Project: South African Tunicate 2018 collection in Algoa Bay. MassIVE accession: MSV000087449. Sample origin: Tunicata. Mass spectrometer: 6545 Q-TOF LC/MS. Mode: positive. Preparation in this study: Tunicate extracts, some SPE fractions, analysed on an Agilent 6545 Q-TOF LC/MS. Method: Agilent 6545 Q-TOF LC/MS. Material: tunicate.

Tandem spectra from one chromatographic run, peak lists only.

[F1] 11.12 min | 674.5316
642.5504/49 | 551.4238/16 | 479.4283/17 | 362.2997/36 | 283.2829/36 | 240.1782/31 | 223.1410/15 | 175.1451/15 | 155.1045/65 | 155.0878/71 | 99.0793/96 | 85.0270/100

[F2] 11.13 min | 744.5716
744.5679/100 | 738.5195/7 | 729.4827/3 | 729.4561/16 | 701.6018/4 | 700.5954/17 | 666.3380/14 | 566.3157/17 | 564.4628/28 | 549.4386/6 | 548.4697/11 | 546.4458/11 | 503.3979/6 | 383.1451/23

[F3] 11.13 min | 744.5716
744.5677/29 | 715.5660/47 | 714.5645/49 | 646.4941/33 | 615.4877/37 | 606.5004/38 | 586.5182/51 | 565.4561/91 | 564.4604/100 | 534.4413/50 | 504.4366/52 | 359.2905/49 | 219.0984/40 | 184.0741/37

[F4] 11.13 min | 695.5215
695.5192/100 | 680.6232/24 | 661.4760/16 | 629.5096/9 | 610.5775/16 | 610.4571/16 | 385.2398/16 | 300.2880/28

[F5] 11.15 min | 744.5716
702.5977/47 | 695.5715/9 | 686.5091/53 | 630.4866/49 | 564.4623/21 | 547.4454/29 | 454.3580/14 | 153.0690/100 | 139.1114/78 | 81.0706/25

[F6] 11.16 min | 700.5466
658.5389/17 | 506.4138/84 | 469.3232/11 | 388.1781/10 | 388.1400/100 | 243.0042/53 | 219.2118/10 | 183.0609/51

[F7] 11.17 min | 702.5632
702.5624/100 | 685.2785/3 | 671.5700/8 | 657.5225/7 | 630.5039/5 | 587.4468/5 | 504.3999/12 | 391.2858/4

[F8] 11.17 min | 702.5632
702.5606/100 | 676.5660/1 | 659.5283/11 | 402.3138/4 | 401.3098/6 | 390.2729/8 | 389.2748/15 | 179.0436/13

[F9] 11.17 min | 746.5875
746.5881/100 | 721.5867/17 | 714.5605/7 | 702.5871/13 | 632.4333/18 | 605.5052/31 | 581.3632/4 | 564.4566/13 | 519.4037/26 | 301.2144/26

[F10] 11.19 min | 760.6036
760.6060/100 | 730.5584/8 | 729.5754/4 | 700.5152/16 | 695.6080/2 | 605.4962/3 | 588.4311/2 | 578.4684/12 | 533.3670/20 | 519.3903/3

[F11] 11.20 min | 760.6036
760.6045/100 | 717.5731/13 | 686.5421/16 | 684.5361/8 | 602.5244/19 | 570.4365/9 | 564.4828/16 | 548.4565/9 | 466.2729/14 | 449.2921/9 | 180.1004/14 | 169.0449/29 | 147.1190/20 | 85.0296/20

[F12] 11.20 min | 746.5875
746.5880/100 | 704.4386/14 | 646.9442/7 | 548.4656/17 | 546.4536/21 | 461.3255/9 | 81.0306/3

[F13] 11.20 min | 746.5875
746.5876/100 | 702.6017/38 | 659.4758/30 | 632.4785/36 | 617.4930/62 | 606.4996/57 | 478.3012/30 | 405.2223/37 | 350.2312/60 | 334.2053/35 | 236.1614/96 | 207.0970/71 | 120.0413/47 | 69.0686/61

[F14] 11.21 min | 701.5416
701.5431/100 | 699.9911/14 | 525.1232/4 | 435.2529/4 | 419.2785/5 | 389.2768/8 | 351.2354/6 | 270.9225/3

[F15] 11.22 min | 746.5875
746.5882/100 | 731.5474/5 | 729.5761/6 | 704.6005/3 | 659.4805/19 | 648.5090/4 | 615.4948/9 | 604.4877/2 | 602.4307/13 | 433.2969/20 | 294.2558/9 | 51.8940/12

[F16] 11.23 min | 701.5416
701.5436/100 | 686.5467/1 | 685.4630/1 | 629.5005/1 | 389.2768/6 | 277.1768/12 | 177.0624/7

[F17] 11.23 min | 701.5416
701.5412/94 | 685.5571/11 | 685.5267/5 | 672.5500/6 | 670.5276/4 | 587.4714/4 | 407.2852/6 | 391.2869/4 | 390.2798/42 | 389.2771/100 | 291.1609/13

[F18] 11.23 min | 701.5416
391.2790/15 | 390.2788/39 | 389.8436/4 | 389.2763/100 | 389.1516/7 | 179.1053/22 | 150.0612/4 | 131.0791/16

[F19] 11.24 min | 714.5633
697.4702/21 | 657.4944/76 | 575.3627/37 | 462.3182/9 | 416.2743/48 | 117.0695/100

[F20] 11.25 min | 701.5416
701.5426/87 | 657.5100/7 | 586.4946/4 | 585.4070/4 | 461.3347/11 | 448.2592/5 | 407.2840/17 | 391.2849/3 | 390.2788/12 | 389.3174/9 | 389.2747/100 | 374.1703/6 | 370.8519/5 | 79.0525/19

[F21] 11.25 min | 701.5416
445.3041/92 | 391.2858/12 | 389.2775/100 | 289.1753/42 | 67.0526/62

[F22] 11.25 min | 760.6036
760.6107/100 | 745.4314/16 | 732.6197/6 | 732.5665/18 | 700.5845/4 | 615.4559/7 | 492.3625/19 | 408.2246/16 | 341.3017/21 | 274.0956/17

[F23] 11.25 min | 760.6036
760.6013/100 | 727.5878/12 | 673.5049/6 | 645.4914/7 | 644.5264/6 | 631.5075/12 | 575.4295/7 | 558.4506/7 | 526.3738/6 | 521.4342/6 | 519.3281/8 | 449.3044/10 | 71.0838/22 | 57.0694/9

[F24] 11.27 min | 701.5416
701.5439/100 | 671.5508/3 | 602.4667/7 | 588.4993/15 | 587.4545/9 | 578.2993/10 | 489.4087/13 | 430.3022/12 | 390.2846/11 | 389.2711/11

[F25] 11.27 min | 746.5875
746.5923/100 | 714.5731/6 | 649.5186/22 | 635.4524/6 | 592.4938/50 | 544.4366/4 | 531.9053/6

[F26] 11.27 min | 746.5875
746.5893/100 | 729.5931/13 | 716.5699/21 | 715.5588/21 | 712.5380/34 | 588.4650/19 | 565.4123/16 | 494.2943/26 | 481.3399/16 | 474.3128/20 | 394.3009/34 | 265.1764/14 | 154.0439/22 | 125.0196/34

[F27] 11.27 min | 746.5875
717.3978/64 | 716.5870/21 | 714.5614/51 | 686.5643/44 | 684.5444/23 | 646.4661/4 | 628.5922/16 | 605.3592/29 | 227.1977/30 | 223.1344/35 | 109.1049/100

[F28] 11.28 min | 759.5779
719.9584/40 | 719.3444/28 | 710.5453/100 | 683.4357/13 | 674.5529/11 | 674.4991/54 | 585.4426/66 | 571.4351/11 | 571.3999/59 | 453.3270/36 | 333.3240/23 | 87.0977/97

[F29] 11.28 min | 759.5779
759.5854/24 | 730.5521/39 | 704.5267/23 | 700.5386/17 | 641.6046/34 | 639.5656/17 | 616.4382/17 | 578.4757/100 | 548.4661/35 | 450.3014/68 | 239.0645/58 | 184.0699/51 | 153.0517/75 | 57.0344/15

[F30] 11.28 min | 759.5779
728.5825/48 | 714.5993/28 | 714.5698/58 | 696.5531/25 | 642.5060/36 | 606.1035/34 | 534.4506/59 | 505.3824/30 | 255.0640/40 | 109.0995/68 | 97.0490/100 | 79.0521/62 | 70.0711/48 | 55.0552/34
